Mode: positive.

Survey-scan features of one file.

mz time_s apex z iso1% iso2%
590.571 1037 5.7e1 - - -
662.654 1037 5.1e1 - - -
568.577 1037 4.7e1 - - -
580.594 1037 6.8e1 - - -
646.630 1037 5.6e1 - - -
578.576 1039 6.0e1 - - -
596.624 1039 5.3e1 - - -
616.584 1039 5.1e1 - - -
568.587 1039 4.6e1 - - -
620.620 1039 6.8e1 - - -
592.593 1040 6.4e1 - - -
590.564 1040 5.0e1 - - -
604.587 1040 6.6e1 - - -
580.583 1040 6.3e1 - - -
568.575 1041 4.6e1 - - -
634.638 1041 6.0e1 - - -
576.555 1041 5.9e1 - - -
636.657 1041 5.4e1 - - -
594.609 1042 6.5e1 - - -
566.579 1043 5.8e1 - - -
554.577 1043 5.7e1 - - -
664.683 1043 4.8e1 - - -
596.612 1043 5.6e1 - - -
602.576 1044 4.6e1 - - -
690.684 1044 4.5e1 - - -
608.618 1045 6.9e1 - - -
590.577 1045 6.1e1 - - -
652.671 1045 5.8e1 - - -
574.544 1045 4.7e1 - - -
662.662 1046 5.6e1 - - -
620.625 1047 6.3e1 - - -
692.695 1047 4.8e1 - - -
648.642 1048 6.6e1 - - -
618.610 1048 4.9e1 - - -
650.658 1048 4.8e1 - - -
605.585 1048 4.6e1 - - -
638.663 1048 4.9e1 - - -
540.554 1048 4.5e1 - - -
646.628 1049 5.3e1 - - -
594.599 1049 7.3e1 - - -
580.591 1050 6.0e1 - - -
552.561 1050 5.5e1 - - -
550.539 1050 5.3e1 - - -
536.532 1050 5.1e1 - - -
551.544 1050 5.0e1 - - -
608.625 1051 6.5e1 - - -
579.565 1051 4.6e1 - - -
624.643 1051 5.8e1 - - -
338.350 1053 6.1e1 - - -
582.606 1053 5.7e1 - - -
664.669 1053 4.9e1 - - -
648.654 1053 4.8e1 - - -
662.658 1053 5.8e1 - - -
632.611 1053 5.4e1 - - -
644.619 1053 5.1e1 - - -
273.180 1055 4.8e1 - - -
171.192 1055 1.3e2 - - -
102.132 1055 7.6e1 - - -
100.117 1055 7.4e1 - - -
105.959 1056 5.6e1 - - -
618.604 1057 5.6e1 - - -
634.634 1058 5.8e1 - - -
596.613 1058 5.5e1 - - -
430.925 1058 1.2e2 - - -
650.657 1058 5.0e1 - - -
605.587 1058 4.5e1 - - -
226.960 1059 1.9e2 - - -
566.901 1059 6.5e1 - - -
606.609 1059 6.0e1 - - -
362.939 1059 7.7e1 - - -
634.893 1059 5.1e1 - - -
550.544 1059 5.0e1 - - -
638.668 1059 4.8e1 - - -
636.643 1060 6.9e1 - - -
498.911 1060 6.8e1 - - -
676.668 1060 4.6e1 - - -
265.974 1061 7.8e1 - - -
702.871 1061 4.6e1 - - -
606.601 1061 6.4e1 - - -
616.587 1061 4.6e1 - - -
592.583 1062 6.5e1 - - -
564.554 1062 5.4e1 - - -
550.540 1062 4.5e1 - - -
592.590 1063 6.8e1 - - -
618.599 1063 5.9e1 - - -
538.542 1063 4.6e1 - - -
566.576 1063 6.3e1 - - -
632.624 1063 6.1e1 - - -
338.356 1064 4.9e1 - - -
596.621 1064 5.3e1 - - -
650.661 1064 4.9e1 - - -
579.560 1064 4.8e1 - - -
630.602 1064 4.5e1 - - -
620.619 1065 7.7e1 - - -
578.574 1065 6.4e1 - - -
610.631 1065 6.1e1 - - -
674.655 1065 5.0e1 - - -
608.619 1066 7.0e1 - - -
648.656 1066 6.1e1 - - -
660.646 1066 5.2e1 - - -
676.678 1066 4.7e1 - - -
619.587 1066 4.5e1 - - -
621.620 1067 4.9e1 - - -
144.987 1068 3.3e2 1 9 59
576.550 1068 5.0e1 - - -
103.962 1068 1.2e2 - - -
490.827 1069 9.3e2 - - -
486.831 1069 2.1e2 - - -
451.801 1069 1.8e2 - - -
482.836 1069 4.6e1 - - -
149.960 1069 3.6e2 - - -
151.957 1069 2.2e2 - - -
303.893 1069 2.1e2 - - -
421.810 1069 9.7e1 - - -
102.513 1069 9.7e1 - - -
310.902 1069 7.2e1 - - -
312.897 1069 7.0e1 - - -
103.512 1069 5.0e1 - - -
271.898 1070 8.0e1 - - -
117.966 1070 5.0e1 - - -
243.892 1070 1.3e2 - - -
284.921 1070 5.9e1 - - -
300.905 1071 6.7e1 - - -
213.897 1072 8.8e1 - - -
241.891 1073 4.6e2 - - -
282.919 1073 1.2e2 - - -
139.969 1073 6.0e1 - - -
172.963 1073 1.2e2 - - -
131.938 1074 1.0e2 - - -
169.981 1074 5.2e1 - - -
142.969 1075 7.8e1 - - -
171.999 1075 5.1e1 - - -
155.000 1076 2.4e2 - - -
275.897 1076 5.2e1 - - -
260.887 1076 4.6e1 - - -
130.972 1077 1.9e2 - - -
128.957 1077 1.6e2 - - -
143.967 1077 4.5e1 - - -
158.967 1077 3.0e2 - - -
182.991 1077 2.7e2 1 12 -
201.015 1077 1.3e2 - - -
111.982 1077 1.1e2 - - -
185.992 1078 5.8e1 - - -
110.022 1078 2.5e2 - - -
147.974 1078 6.9e1 - - -
141.960 1079 7.5e2 - - -
258.895 1079 1.8e2 - - -
275.901 1079 5.3e1 - - -
453.801 1080 5.3e1 - - -
113.965 1080 6.4e2 - - -
139.971 1080 8.4e1 - - -
142.968 1082 9.0e1 - - -
114.973 1082 6.7e1 - - -
408.798 1083 9.5e1 - - -
159.978 1083 8.0e1 - - -
139.975 1083 1.1e2 - - -
363.804 1083 7.8e1 - - -
287.898 1084 1.5e2 - - -
159.975 1084 7.3e1 - - -
186.962 1084 6.8e1 - - -
246.871 1086 2.0e2 - - -
111.976 1086 7.8e1 - - -
139.970 1087 8.9e1 - - -
363.803 1089 6.8e1 - - -
258.897 1094 1.1e2 - - -
155.002 1094 9.9e1 - - -
139.969 1096 5.3e1 - - -
186.965 1097 5.1e1 - - -
155.007 1099 6.1e1 - - -
158.967 1101 9.4e1 - - -
139.969 1102 6.0e1 - - -
258.897 1103 5.5e1 - - -
258.893 1107 5.5e1 - - -
246.870 1109 4.5e1 - - -
142.967 1114 4.7e1 - - -
118.948 1117 5.8e1 - - -
158.970 1118 7.2e1 - - -
113.966 1137 6.5e1 - - -
158.967 1145 4.9e1 - - -
158.969 1151 4.8e1 - - -
